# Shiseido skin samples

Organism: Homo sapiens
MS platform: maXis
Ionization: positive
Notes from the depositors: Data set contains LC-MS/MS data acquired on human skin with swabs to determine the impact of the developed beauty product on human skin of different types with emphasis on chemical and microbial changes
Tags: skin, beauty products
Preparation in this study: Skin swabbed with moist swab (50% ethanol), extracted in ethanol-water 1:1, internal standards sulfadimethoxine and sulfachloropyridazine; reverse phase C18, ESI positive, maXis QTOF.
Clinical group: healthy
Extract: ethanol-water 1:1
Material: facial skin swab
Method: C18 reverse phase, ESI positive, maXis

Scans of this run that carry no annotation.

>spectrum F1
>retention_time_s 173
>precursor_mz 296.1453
"Ion m/z","I"
"113.0604","61"
"145.0491","89"
"151.0366","62"
"202.1015","100"
"219.0717","57"
"224.8937","73"
"234.1200","93"
"255.0196","77"
"272.0243","71"
"294.1566","96"

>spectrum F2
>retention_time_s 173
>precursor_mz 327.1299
"Ion m/z","I"
"170.1231","21"
"173.0627","29"
"181.0481","32"
"212.0446","18"
"233.0664","33"
"251.0767","25"
"260.1201","25"
"287.1009","18"
"302.9112","26"
"304.1371","100"

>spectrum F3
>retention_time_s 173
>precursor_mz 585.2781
"Ion m/z","I"
"185.0102","6"
"267.0726","6"
"271.0658","5"
"384.9406","5"
"413.1494","5"
"425.8574","7"
"456.4067","5"
"525.2723","7"
"525.2951","9"
"583.2947","100"

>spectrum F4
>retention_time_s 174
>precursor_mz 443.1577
"Ion m/z","I"
"110.0729","70"
"161.0555","74"
"177.1094","76"
"203.1381","72"
"219.0296","71"
"243.1670","100"
"244.9106","70"
"271.2021","71"
"364.9326","71"
"435.0206","79"

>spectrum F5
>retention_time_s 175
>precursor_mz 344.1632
"Ion m/z","I"
"95.0809","7"
"133.0968","8"
"158.1159","12"
"198.9053","9"
"254.1367","100"
"255.1367","13"
"298.9463","8"
"300.1824","9"
"326.1604","11"
"344.1670","11"

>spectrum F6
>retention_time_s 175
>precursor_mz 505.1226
"Ion m/z","I"
"147.0448","42"
"177.1693","47"
"266.8709","66"
"266.9946","36"
"282.0923","49"
"316.8618","55"
"327.3033","37"
"343.8354","36"
"370.8627","42"
"453.2442","100"

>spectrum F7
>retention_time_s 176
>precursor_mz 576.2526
"Ion m/z","I"
"145.0954","24"
"301.1575","21"
"383.8571","32"
"393.2092","100"
"393.8375","30"
"461.2289","21"
"487.2216","22"
"530.6242","22"
"540.0692","21"
"559.2889","22"

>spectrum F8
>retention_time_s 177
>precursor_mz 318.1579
"Ion m/z","I"
"89.0561","40"
"193.0618","40"
"216.0741","43"
"223.9275","28"
"229.0956","25"
"233.1089","32"
"247.9576","26"
"258.0789","31"
"286.1852","27"
"316.1639","100"

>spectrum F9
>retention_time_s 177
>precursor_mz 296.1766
"Ion m/z","I"
"89.0606","37"
"133.0849","100"
"134.0879","27"
"151.0927","13"
"159.0667","14"
"177.1085","18"
"216.1195","16"
"251.1819","12"
"267.9002","12"
"283.1715","13"

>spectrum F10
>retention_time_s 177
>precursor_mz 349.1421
"Ion m/z","I"
"171.0655","18"
"189.0415","21"
"231.8956","17"
"233.0675","24"
"251.0773","24"
"290.9597","16"
"317.1493","20"
"326.1460","100"
"327.1618","23"
"331.3818","21"

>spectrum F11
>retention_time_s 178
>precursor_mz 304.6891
"Ion m/z","I"
"89.0594","45"
"133.0857","100"
"151.0767","55"
"191.1514","43"
"209.0741","43"
"275.1005","57"
"276.1416","41"
"278.9453","56"
"296.1805","57"
"303.1385","62"

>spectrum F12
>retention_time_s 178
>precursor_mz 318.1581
"Ion m/z","I"
"157.0822","60"
"167.0656","93"
"181.0574","85"
"182.0483","72"
"203.9203","85"
"248.9355","62"
"250.9403","100"
"256.8836","60"
"285.2295","81"
"308.9732","75"

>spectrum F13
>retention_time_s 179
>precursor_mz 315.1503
"Ion m/z","I"
"109.1004","61"
"119.0463","66"
"149.0608","67"
"188.0854","57"
"192.8837","57"
"232.1216","84"
"248.9416","68"
"261.0522","57"
"261.0844","74"
"315.1538","100"

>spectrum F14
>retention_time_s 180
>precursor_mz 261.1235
"Ion m/z","I"
"115.0429","28"
"125.0987","24"
"135.0833","27"
"145.0148","28"
"171.1017","100"
"189.1079","55"
"193.9476","31"
"227.1243","64"
"242.0663","30"
"245.1339","84"

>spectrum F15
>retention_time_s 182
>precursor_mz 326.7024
"Ion m/z","I"
"89.0592","100"
"133.0851","50"
"144.0816","25"
"177.1075","69"
"181.0589","23"
"240.0791","39"
"283.1676","24"
"315.1025","27"
"318.1946","32"
"319.1917","21"

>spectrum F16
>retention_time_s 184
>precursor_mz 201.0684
"Ion m/z","I"
"124.9889","11"
"142.9985","14"
"182.1390","11"
"182.9888","13"
"184.0974","10"
"184.9689","14"
"185.0035","8"
"185.0861","5"
"201.0707","100"

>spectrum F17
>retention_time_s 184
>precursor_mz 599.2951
"Ion m/z","I"
"160.0860","42"
"195.1260","47"
"205.0883","71"
"206.0872","44"
"265.1026","100"
"401.1624","55"
"445.1937","40"
"496.5519","37"
"597.2067","38"
"597.2349","37"

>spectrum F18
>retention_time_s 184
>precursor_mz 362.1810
"Ion m/z","I"
"89.0583","54"
"133.0857","74"
"134.0911","20"
"177.1111","21"
"178.1135","18"
"281.1800","19"
"283.1749","20"
"351.7008","39"
"359.6846","38"
"360.1822","100"

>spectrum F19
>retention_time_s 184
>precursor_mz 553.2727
"Ion m/z","I"
"159.0954","50"
"176.9403","56"
"177.0889","100"
"221.1172","87"
"327.1969","51"
"392.2612","57"
"420.2168","64"
"472.1587","58"
"495.5416","56"
"519.5062","58"

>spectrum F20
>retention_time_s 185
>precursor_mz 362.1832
"Ion m/z","I"
"89.0593","100"
"133.0852","60"
"144.0791","24"
"166.0900","23"
"177.1136","56"
"232.1262","34"
"351.1941","33"
"351.7007","35"
"359.6825","69"
"360.1827","31"

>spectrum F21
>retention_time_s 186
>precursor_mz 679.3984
"Ion m/z","I"
"89.0605","8"
"131.0679","12"
"133.0853","38"
"177.1110","43"
"350.1469","8"
"353.2177","9"
"549.2715","9"
"591.3636","9"
"640.0830","8"
"679.4078","100"

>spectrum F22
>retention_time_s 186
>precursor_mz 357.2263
"Ion m/z","I"
"89.0602","100"
"133.0829","57"
"177.1057","25"
"196.0869","37"
"227.0590","18"
"227.1032","21"
"262.1190","21"
"263.0766","43"
"348.7272","25"
"351.1975","25"

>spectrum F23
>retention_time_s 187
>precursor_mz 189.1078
"Ion m/z","I"
"87.0351","3"
"97.0998","10"
"107.0856","4"
"110.0587","3"
"125.0963","27"
"149.0586","5"
"153.0908","4"
"170.9637","5"
"171.1002","34"
"189.1100","100"

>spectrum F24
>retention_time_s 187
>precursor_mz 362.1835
"Ion m/z","I"
"89.0598","51"
"173.1142","48"
"211.9804","54"
"227.0572","100"
"245.0691","100"
"276.1725","68"
"297.0857","49"
"314.8730","54"
"342.8921","56"
"360.1866","47"

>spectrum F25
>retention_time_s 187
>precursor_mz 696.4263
"Ion m/z","I"
"357.2231","45"
"397.4220","38"
"461.5121","40"
"469.1724","37"
"518.7209","69"
"519.0436","41"
"531.3332","37"
"679.4269","46"
"694.6815","51"
"696.4301","100"

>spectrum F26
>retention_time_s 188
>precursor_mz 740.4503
"Ion m/z","I"
"89.0588","33"
"131.0675","7"
"133.0848","68"
"134.0886","5"
"177.1101","44"
"221.1343","9"
"397.2334","3"
"723.4393","100"
"724.4425","27"
"725.4434","9"

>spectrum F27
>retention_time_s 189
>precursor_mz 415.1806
"Ion m/z","I"
"207.0521","21"
"233.0667","16"
"251.0775","16"
"277.0926","13"
"348.6605","7"
"381.1917","18"
"381.6973","15"
"392.1863","100"
"392.6871","38"
"393.1881","8"

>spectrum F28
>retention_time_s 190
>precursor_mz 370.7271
"Ion m/z","I"
"89.0600","95"
"103.0437","31"
"133.0865","100"
"177.1090","32"
"188.1017","15"
"221.1307","17"
"267.1805","15"
"309.1583","18"
"329.6839","16"
"348.0980","14"

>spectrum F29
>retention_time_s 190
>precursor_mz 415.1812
"Ion m/z","I"
"207.0526","48"
"251.0800","32"
"262.9158","26"
"284.0086","25"
"315.8526","24"
"348.1667","40"
"369.9066","29"
"382.2037","29"
"392.1874","100"
"392.6833","52"

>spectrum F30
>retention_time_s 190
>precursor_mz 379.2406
"Ion m/z","I"
"89.0604","100"
"133.0856","85"
"205.0997","45"
"221.1408","51"
"232.1275","67"
"251.0813","44"
"262.1359","66"
"271.1474","51"
"359.1790","84"
"369.4479","50"

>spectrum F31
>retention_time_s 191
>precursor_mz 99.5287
"Ion m/z","I"
"79.0190","100"
"81.5149","42"
"88.0250","84"
"90.5222","36"
"99.5307","45"

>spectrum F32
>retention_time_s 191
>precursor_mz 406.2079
"Ion m/z","I"
"89.0593","64"
"133.0857","100"
"166.0859","37"
"177.1097","77"
"210.1153","45"
"232.1271","26"
"254.1435","37"
"395.2283","53"
"403.7044","78"
"404.2083","56"

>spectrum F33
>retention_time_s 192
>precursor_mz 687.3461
"Ion m/z","I"
"129.1046","55"
"175.0780","56"
"181.0434","100"
"276.1324","56"
"534.7800","62"
"555.7717","57"
"646.6197","82"
"646.8630","63"
"683.8708","90"
"684.8655","67"

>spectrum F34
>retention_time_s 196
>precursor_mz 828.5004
"Ion m/z","I"
"87.0420","12"
"89.0602","40"
"133.0863","100"
"159.1014","20"
"175.0963","14"
"177.1107","81"
"219.1250","16"
"221.1399","14"
"811.4885","81"
"812.4952","32"

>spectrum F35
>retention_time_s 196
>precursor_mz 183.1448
"Ion m/z","I"
"100.0763","26"
"113.9605","11"
"141.1045","14"
"156.1367","100"
"159.9689","17"
"161.0977","16"
"161.9989","10"
"165.0016","13"
"166.9867","12"
"177.9760","29"

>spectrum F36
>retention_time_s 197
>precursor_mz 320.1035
"Ion m/z","I"
"276.1188","100"
"277.1214","24"
"320.1067","34"

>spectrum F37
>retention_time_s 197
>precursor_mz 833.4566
"Ion m/z","I"
"193.0270","9"
"282.0949","10"
"286.9814","9"
"298.1271","13"
"337.1647","9"
"583.1548","16"
"751.3596","12"
"830.5101","12"
"830.5458","9"
"833.4684","100"

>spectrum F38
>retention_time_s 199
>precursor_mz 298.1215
"Ion m/z","I"
"95.0851","50"
"126.0530","52"
"152.0546","62"
"172.0596","48"
"174.0688","61"
"183.0425","42"
"233.0651","45"
"252.1248","100"
"279.1265","43"
"286.0677","36"

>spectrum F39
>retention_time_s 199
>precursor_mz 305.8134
"Ion m/z","I"
"189.0401","74"
"196.0849","62"
"205.0894","30"
"207.0566","47"
"218.0982","94"
"233.0676","100"
"240.1076","35"
"251.0767","96"
"262.1211","57"
"277.0926","60"

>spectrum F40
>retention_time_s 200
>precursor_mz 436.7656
"Ion m/z","I"
"89.0598","62"
"103.0396","14"
"133.0851","100"
"166.0871","14"
"175.0926","9"
"177.1106","41"
"199.1207","13"
"217.1012","10"
"221.1328","19"
"239.1470","15"

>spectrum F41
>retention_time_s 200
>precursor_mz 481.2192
"Ion m/z","I"
"89.0591","100"
"133.0856","65"
"177.1143","57"
"193.0650","54"
"294.8010","32"
"332.8668","35"
"342.1612","33"
"414.2053","52"
"458.7267","49"
"472.2570","39"

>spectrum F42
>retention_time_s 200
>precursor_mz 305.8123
"Ion m/z","I"
"187.0887","27"
"190.0973","100"
"193.0422","29"
"204.1766","42"
"207.0523","42"
"235.0765","57"
"236.1222","56"
"251.0702","56"
"286.2981","19"
"287.0861","27"

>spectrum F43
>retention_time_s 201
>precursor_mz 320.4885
"Ion m/z","I"
"196.0832","100"
"207.0545","30"
"218.0999","84"
"233.0685","94"
"240.1134","43"
"249.1134","39"
"251.0768","86"
"262.1264","48"
"271.1346","35"
"277.0969","75"

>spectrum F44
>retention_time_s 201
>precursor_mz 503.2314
"Ion m/z","I"
"207.0525","16"
"233.0674","32"
"277.0922","11"
"469.2453","47"
"469.7530","37"
"470.2499","12"
"472.2578","12"
"480.2379","100"
"480.7377","46"
"481.2450","23"

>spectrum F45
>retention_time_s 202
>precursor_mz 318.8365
"Ion m/z","I"
"152.0629","53"
"174.0706","53"
"189.0415","37"
"196.0821","68"
"218.0926","49"
"227.1043","49"
"233.0677","100"
"240.1119","38"
"251.0825","51"
"277.0971","65"

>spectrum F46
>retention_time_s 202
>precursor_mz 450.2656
"Ion m/z","I"
"87.0462","12"
"89.0600","71"
"117.0900","11"
"133.0843","100"
"134.0867","8"
"177.1116","59"
"221.1376","19"
"222.1372","9"
"239.1435","8"
"265.1620","11"

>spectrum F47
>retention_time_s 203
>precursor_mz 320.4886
"Ion m/z","I"
"175.0537","51"
"181.0484","47"
"194.1161","46"
"233.0665","82"
"249.1129","60"
"254.8814","73"
"263.0783","57"
"266.9508","100"
"301.0727","48"
"314.8828","53"

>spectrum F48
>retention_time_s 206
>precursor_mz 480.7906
"Ion m/z","I"
"89.0600","82"
"133.0861","100"
"155.0930","51"
"175.0991","60"
"177.1118","51"
"247.9609","49"
"263.1280","58"
"316.8494","59"
"330.8633","53"
"434.3482","59"

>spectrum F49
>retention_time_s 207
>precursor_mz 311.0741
"Ion m/z","I"
"108.0445","23"
"155.0663","5"
"156.0097","54"
"156.0751","100"
"157.0818","6"
"173.0554","8"
"218.0220","23"
"230.0777","7"
"236.0334","6"
"245.1052","25"

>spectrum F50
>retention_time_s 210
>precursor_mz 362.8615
"Ion m/z","I"
"89.0596","68"
"124.0783","31"
"133.0850","100"
"134.0893","15"
"177.1138","71"
"196.0825","26"
"221.1330","19"
"239.1609","16"
"283.1772","26"
"321.1193","23"

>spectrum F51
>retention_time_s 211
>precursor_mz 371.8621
"Ion m/z","I"
"89.0601","67"
"133.0846","100"
"144.0755","19"
"166.0878","40"
"177.1116","54"
"221.1357","30"
"251.0774","19"
"259.0926","19"
"283.1711","21"
"336.1635","20"

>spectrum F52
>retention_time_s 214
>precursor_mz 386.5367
"Ion m/z","I"
"89.0592","52"
"107.0719","7"
"133.0853","100"
"134.0879","9"
"177.1099","55"
"178.1131","6"
"221.1393","19"
"240.1136","9"
"283.1746","11"
"327.1982","6"

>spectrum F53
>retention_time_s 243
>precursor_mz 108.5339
"Ion m/z","I"
"87.0040","19"
"88.0219","35"
"97.0259","24"
"98.5116","46"
"99.5302","100"
"99.5760","17"

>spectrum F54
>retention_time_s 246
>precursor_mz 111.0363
"Ion m/z","I"
"77.9969","17"
"79.0163","48"
"88.0240","100"
"90.9045","6"
"91.0296","33"
"91.1082","13"
"92.0098","19"
"96.0055","19"
"97.0285","74"
"109.0420","18"

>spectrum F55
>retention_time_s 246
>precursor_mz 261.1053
"Ion m/z","I"
"136.1170","100"
"185.9039","64"
"205.0884","18"
"217.0085","64"
"224.8995","93"
"240.0224","25"
"245.1573","97"

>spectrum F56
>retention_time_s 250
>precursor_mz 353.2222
"Ion m/z","I"
"113.0067","98"
"199.1465","56"
"257.1109","77"
"259.1708","75"
"271.9308","100"
"290.8897","87"
"293.1063","56"
"300.9201","71"
"318.2404","60"
"337.2510","66"

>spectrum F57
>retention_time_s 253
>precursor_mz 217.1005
"Ion m/z","I"
"192.9819","16"
"196.0337","10"
"201.1440","10"
"217.1021","100"

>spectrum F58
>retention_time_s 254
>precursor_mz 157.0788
"Ion m/z","I"
"102.9688","76"
"115.0407","82"
"120.9327","24"
"124.9721","100"
"138.9888","60"
"154.9900","82"

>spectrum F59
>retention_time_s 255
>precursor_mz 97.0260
"Ion m/z","I"
"97.0067","100"
"97.0253","15"

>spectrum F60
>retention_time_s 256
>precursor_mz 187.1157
"Ion m/z","I"
"84.9588","4"
"133.0940","4"
"152.9542","2"
"154.0714","4"
"163.0250","4"
"163.1138","3"
"183.0318","2"
"187.1190","100"

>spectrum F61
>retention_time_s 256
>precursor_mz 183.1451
"Ion m/z","I"
"96.0804","41"
"111.1152","33"
"121.0973","17"
"131.9756","21"
"138.1279","20"
"141.9627","18"
"159.9665","19"
"160.9689","18"
"165.1328","39"
"183.1487","100"

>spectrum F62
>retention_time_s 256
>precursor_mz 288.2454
"Ion m/z","I"
"95.0837","26"
"195.0537","22"
"227.0626","19"
"228.8928","20"
"232.2015","19"
"243.8614","21"
"252.2304","100"
"252.2695","26"
"260.9148","24"
"270.2385","36"

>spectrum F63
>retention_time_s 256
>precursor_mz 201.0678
"Ion m/z","I"
"99.0807","11"
"158.9784","8"
"165.1379","12"
"182.0570","9"
"183.0390","8"
"201.0714","100"

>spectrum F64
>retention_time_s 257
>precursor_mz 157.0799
"Ion m/z","I"
"120.0411","10"
"124.9741","13"
"133.9796","10"
"152.0238","8"
"157.0813","100"

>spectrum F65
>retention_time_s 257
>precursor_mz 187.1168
"Ion m/z","I"
"154.0640","10"
"177.0791","8"
"179.0007","2"
"187.1201","100"

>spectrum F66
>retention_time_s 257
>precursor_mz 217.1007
"Ion m/z","I"
"101.0578","8"
"135.0810","2"
"157.0844","10"
"189.1047","8"
"195.9865","4"
"199.1364","7"
"217.1037","100"

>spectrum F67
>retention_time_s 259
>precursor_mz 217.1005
"Ion m/z","I"
"115.0047","5"
"165.0907","7"
"177.0945","8"
"199.9307","1"
"205.0104","4"
"215.0224","12"
"217.1016","100"

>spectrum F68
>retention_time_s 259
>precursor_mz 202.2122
"Ion m/z","I"
"105.0674","5"
"118.9993","5"
"183.1526","6"
"202.2154","100"

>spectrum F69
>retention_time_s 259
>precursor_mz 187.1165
"Ion m/z","I"
"111.0357","81"
"154.0732","100"
"168.1046","61"

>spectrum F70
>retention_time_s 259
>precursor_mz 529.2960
"Ion m/z","I"
"103.0760","44"
"133.0847","100"
"147.1035","38"
"174.1039","30"
"177.1116","47"
"251.0800","44"
"254.1460","31"
"425.2235","43"
"449.8970","34"
"507.4998","51"

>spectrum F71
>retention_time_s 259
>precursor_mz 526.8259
"Ion m/z","I"
"117.0375","59"
"133.0856","100"
"177.1076","98"
"183.1125","61"
"188.1037","61"
"206.1340","53"
"324.1542","55"
"463.8273","52"
"498.8181","59"
"526.8215","53"

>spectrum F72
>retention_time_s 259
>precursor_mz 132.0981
"Ion m/z","I"
"86.0975","100"
"113.9623","43"
"132.1008","53"

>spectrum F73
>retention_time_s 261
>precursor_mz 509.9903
"Ion m/z","I"
"103.0744","26"
"176.9680","32"
"335.8362","31"
"451.4962","29"
"470.1897","29"
"498.4880","32"
"502.8002","31"
"504.0378","30"
"507.4920","100"
"507.8854","29"

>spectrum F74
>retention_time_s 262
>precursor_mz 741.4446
"Ion m/z","I"
"117.0962","69"
"133.0825","72"
"146.0903","59"
"239.1484","100"
"286.1697","65"
"381.1991","65"
"500.8982","62"
"540.0578","66"
"656.0074","76"
"739.8036","69"

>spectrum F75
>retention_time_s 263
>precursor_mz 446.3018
"Ion m/z","I"
"110.0717","16"
"119.0825","17"
"133.0614","46"
"156.0739","100"
"167.1002","17"
"193.9436","15"
"271.9171","20"
"347.8450","21"
"386.1915","15"
"433.2527","22"

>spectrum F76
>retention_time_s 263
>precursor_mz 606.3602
"Ion m/z","I"
"89.0588","86"
"103.0767","99"
"115.0803","67"
"117.0878","57"
"133.0908","57"
"147.0992","100"
"195.1155","72"
"210.1140","52"
"396.0283","57"
"504.2664","56"

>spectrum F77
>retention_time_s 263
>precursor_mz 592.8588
"Ion m/z","I"
"109.0766","51"
"117.0905","100"
"171.1093","44"
"315.1714","43"
"328.1493","45"
"465.5209","43"
"471.1797","39"
"531.0432","41"
"555.2496","39"
"592.8661","50"

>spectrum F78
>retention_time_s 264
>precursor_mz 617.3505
"Ion m/z","I"
"103.0765","100"
"117.0947","65"
"133.0816","76"
"192.0963","80"
"469.1503","70"
"478.1327","68"
"524.5460","97"
"595.7883","85"
"614.8569","63"
"615.4111","72"

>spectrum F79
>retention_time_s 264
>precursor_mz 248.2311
"Ion m/z","I"
"91.0546","100"
"155.0105","18"
"156.1754","78"
"170.8478","5"

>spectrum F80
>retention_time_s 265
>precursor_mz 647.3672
"Ion m/z","I"
"89.0584","5"
"103.0748","13"
"147.0991","5"
"217.1545","5"
"357.2353","8"
"407.3348","7"
"453.3349","100"
"454.3404","24"
"455.3390","8"
"471.3394","6"

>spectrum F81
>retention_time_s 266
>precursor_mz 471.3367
"Ion m/z","I"
"103.0731","98"
"117.0931","70"
"133.0823","69"
"149.0767","57"
"161.1189","100"
"177.1089","73"
"195.0946","51"
"389.2154","59"
"449.8180","57"
"465.2754","57"

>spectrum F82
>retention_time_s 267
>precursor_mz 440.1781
"Ion m/z","I"
"214.9928","34"
"278.8557","40"
"321.1801","44"
"339.0080","41"
"359.1406","44"
"363.9061","39"
"366.6686","33"
"422.2340","42"
"431.1794","66"
"440.1772","100"

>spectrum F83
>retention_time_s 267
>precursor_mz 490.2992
"Ion m/z","I"
"103.0739","100"
"117.0910","71"
"129.0869","36"
"147.1020","46"
"158.0892","33"
"177.1080","48"
"221.1331","33"
"253.1561","35"
"287.1421","45"
"445.2754","38"

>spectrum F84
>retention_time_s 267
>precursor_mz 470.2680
"Ion m/z","I"
"103.0786","73"
"139.1080","49"
"159.1160","55"
"177.1113","100"
"240.2051","54"
"256.8787","47"
"283.1772","48"
"363.1869","50"
"424.2155","49"
"467.2556","48"

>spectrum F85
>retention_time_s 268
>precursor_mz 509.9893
"Ion m/z","I"
"103.0749","100"
"117.0885","37"
"147.0991","42"
"148.1008","29"
"242.0210","28"
"270.1310","29"
"289.1613","38"
"307.8775","29"
"341.2188","28"
"507.4949","94"

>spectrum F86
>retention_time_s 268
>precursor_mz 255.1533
"Ion m/z","I"
"125.1028","5"
"133.0761","7"
"151.1414","5"
"157.0833","5"
"195.1366","100"
"196.1408","18"
"224.9306","5"
"236.9266","7"
"239.1478","5"
"242.9372","5"

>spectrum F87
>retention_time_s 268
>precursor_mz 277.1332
"Ion m/z","I"
"123.1191","32"
"155.0301","34"
"189.0440","21"
"195.9096","31"
"201.0482","91"
"204.8982","33"
"212.9192","27"
"219.0547","100"
"220.0678","32"
"266.8974","30"

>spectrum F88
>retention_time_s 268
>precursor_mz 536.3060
"Ion m/z","I"
"103.0752","94"
"161.1172","40"
"217.1233","26"
"259.1644","24"
"345.3223","23"
"373.8455","23"
"479.2427","23"
"491.7268","23"
"533.3074","47"
"533.8256","100"

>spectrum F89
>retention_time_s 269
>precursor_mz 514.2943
"Ion m/z","I"
"103.0764","82"
"133.0875","48"
"147.1007","38"
"153.1176","37"
"177.1088","100"
"190.0700","35"
"223.1507","60"
"354.8839","38"
"501.2682","37"
"511.2916","54"

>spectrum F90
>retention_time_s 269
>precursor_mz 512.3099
"Ion m/z","I"
"103.0748","100"
"104.0798","23"
"104.0904","23"
"117.0898","52"
"147.0985","37"
"221.1373","26"
"321.1732","23"
"323.1990","22"
"376.1167","27"
"394.7933","23"

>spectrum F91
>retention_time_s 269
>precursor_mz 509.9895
"Ion m/z","I"
"103.0720","26"
"117.0893","43"
"213.1411","30"
"233.0782","25"
"327.9875","28"
"329.8817","27"
"357.9699","26"
"375.6862","30"
"407.7696","38"
"507.4995","100"

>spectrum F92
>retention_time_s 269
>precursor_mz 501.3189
"Ion m/z","I"
"87.0426","37"
"89.0640","22"
"103.0741","67"
"117.0913","27"
"147.1007","100"
"177.1141","29"
"209.1356","25"
"290.0310","24"
"352.6838","24"
"390.1716","22"

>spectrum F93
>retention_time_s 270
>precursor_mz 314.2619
"Ion m/z","I"
"116.1049","14"
"133.0995","15"
"240.8569","13"
"248.2419","26"
"249.2358","14"
"275.1119","12"
"276.2334","21"
"276.9145","13"
"277.2394","14"
"278.2471","100"

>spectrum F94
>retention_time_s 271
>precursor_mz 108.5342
"Ion m/z","I"
"77.0007","100"
"88.0194","12"
"91.9051","51"
"98.9852","22"
"99.0103","85"

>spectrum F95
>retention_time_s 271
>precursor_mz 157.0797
"Ion m/z","I"
"95.0843","9"
"122.9599","16"
"157.0822","100"

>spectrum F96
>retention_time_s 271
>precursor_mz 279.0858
"Ion m/z","I"
"101.0538","28"
"117.0755","26"
"173.0483","28"
"207.9636","21"
"219.0572","100"
"231.0721","28"
"233.0653","22"
"233.8921","35"
"236.1126","20"
"277.0828","21"

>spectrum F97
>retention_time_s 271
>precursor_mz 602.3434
"Ion m/z","I"
"103.0760","83"
"133.0840","100"
"147.0995","70"
"161.1150","33"
"177.1163","35"
"265.1279","33"
"400.7282","28"
"599.3450","38"
"599.8625","82"
"600.3818","82"

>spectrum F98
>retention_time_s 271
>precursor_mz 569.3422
"Ion m/z","I"
"103.0743","100"
"117.0931","30"
"133.0847","25"
"147.1046","20"
"177.1102","22"
"178.1205","18"
"224.1315","18"
"372.7945","18"
"398.8363","20"
"551.3074","21"

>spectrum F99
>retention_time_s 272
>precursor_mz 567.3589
"Ion m/z","I"
"89.0575","21"
"103.0746","100"
"114.0544","26"
"117.0912","25"
"335.8917","26"
"445.7621","19"
"505.4774","19"
"515.2941","20"
"547.5222","24"
"565.8415","50"

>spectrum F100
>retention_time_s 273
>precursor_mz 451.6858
"Ion m/z","I"
"103.0760","22"
"133.0883","23"
"147.1009","27"
"177.1112","25"
"189.1579","18"
"431.1759","35"
"431.6912","16"
"440.1863","100"
"440.6947","37"
"441.1924","36"

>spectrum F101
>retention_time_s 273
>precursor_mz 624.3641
"Ion m/z","I"
"103.0786","80"
"117.0926","80"
"209.1140","47"
"314.1508","50"
"372.2166","44"
"426.3183","42"
"487.4604","41"
"533.9191","45"
"621.8779","69"
"622.0297","100"

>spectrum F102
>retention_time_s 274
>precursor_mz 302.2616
"Ion m/z","I"
"183.1736","14"
"220.0678","14"
"231.9424","14"
"234.2258","14"
"236.2365","33"
"237.2504","18"
"246.2201","18"
"264.2315","19"
"266.2488","100"
"284.2592","45"

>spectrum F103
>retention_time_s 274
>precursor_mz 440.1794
"Ion m/z","I"
"177.1080","65"
"195.0083","78"
"214.9855","64"
"231.0200","75"
"250.2342","81"
"352.8739","84"
"379.3558","64"
"399.1315","64"
"431.6889","72"
"437.2435","100"

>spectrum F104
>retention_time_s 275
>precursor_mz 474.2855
"Ion m/z","I"
"87.0467","34"
"101.0599","35"
"103.0727","100"
"133.0842","48"
"147.0999","65"
"177.0995","34"
"221.1379","61"
"280.1536","48"
"297.1861","34"
"339.3888","34"

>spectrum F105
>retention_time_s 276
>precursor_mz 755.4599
"Ion m/z","I"
"103.0734","100"
"113.0552","57"
"121.0636","47"
"393.7699","59"
"452.6736","48"
"485.4494","79"
"498.7884","50"
"577.3945","64"
"737.4147","46"
"741.3665","48"

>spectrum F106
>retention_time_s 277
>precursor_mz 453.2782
"Ion m/z","I"
"89.0568","24"
"103.0743","100"
"117.0897","45"
"133.0863","55"
"147.0993","55"
"161.1163","41"
"167.1623","27"
"173.0988","29"
"191.1200","34"
"287.1267","29"

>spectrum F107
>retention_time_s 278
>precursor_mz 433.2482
"Ion m/z","I"
"89.0480","62"
"103.0736","96"
"121.0827","53"
"173.0061","54"
"289.1790","53"
"296.3322","54"
"347.9117","45"
"365.2761","100"
"405.7728","65"
"430.7517","46"

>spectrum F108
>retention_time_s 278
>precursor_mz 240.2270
"Ion m/z","I"
"95.0900","5"
"180.0640","5"
"183.1754","6"
"190.9687","5"
"195.1203","3"
"216.9755","3"
"232.1332","4"
"240.2296","100"

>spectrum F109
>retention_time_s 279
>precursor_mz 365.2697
"Ion m/z","I"
"190.0861","55"
"207.0862","64"
"222.9433","67"
"231.9994","72"
"240.2338","93"
"262.2110","92"
"307.2753","100"
"324.8578","63"
"338.4066","69"
"359.2460","58"

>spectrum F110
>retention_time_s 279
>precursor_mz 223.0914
"Ion m/z","I"
"121.0257","4"
"149.0220","85"
"150.0260","6"
"167.0312","6"
"177.0536","100"
"178.0589","11"

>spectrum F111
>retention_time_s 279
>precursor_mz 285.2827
"Ion m/z","I"
"183.1736","6"
"240.2304","100"
"241.2331","13"
"245.0733","6"
"246.0822","4"

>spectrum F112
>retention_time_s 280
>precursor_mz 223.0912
"Ion m/z","I"
"121.0269","3"
"149.0221","69"
"150.0276","6"
"167.0328","3"
"177.0532","100"
"178.0563","16"

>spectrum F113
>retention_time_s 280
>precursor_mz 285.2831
"Ion m/z","I"
"240.2313","100"
"241.2341","16"
"245.0761","42"

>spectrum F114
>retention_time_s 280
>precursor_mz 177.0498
"Ion m/z","I"
"121.0268","7"
"122.0360","9"
"124.0392","10"
"149.0222","100"
"150.0284","5"
"153.9550","6"
"158.9644","8"
"167.0315","6"
"168.9666","9"
"177.0507","6"

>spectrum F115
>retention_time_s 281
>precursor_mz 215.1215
"Ion m/z","I"
"105.0565","100"
"105.0969","6"
"105.1320","6"
"123.0710","15"
"137.1252","26"
"179.9298","23"
"194.1125","20"
"196.9622","13"
"209.0788","19"
"212.7920","4"

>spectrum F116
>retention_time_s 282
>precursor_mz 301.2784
"Ion m/z","I"
"183.0383","4"
"231.1098","3"
"240.2298","100"
"241.2330","13"
"242.2313","3"
"267.2555","5"
"281.9054","3"
"283.1844","6"

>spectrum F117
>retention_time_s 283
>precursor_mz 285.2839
"Ion m/z","I"
"183.1776","6"
"202.9011","5"
"205.1358","7"
"229.0113","5"
"240.2301","63"
"241.2350","10"
"245.0260","5"
"268.1007","7"
"277.9016","5"
"285.2881","100"

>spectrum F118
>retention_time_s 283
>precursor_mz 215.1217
"Ion m/z","I"
"105.0559","100"
"174.9691","88"
"190.9723","58"
"211.1088","66"
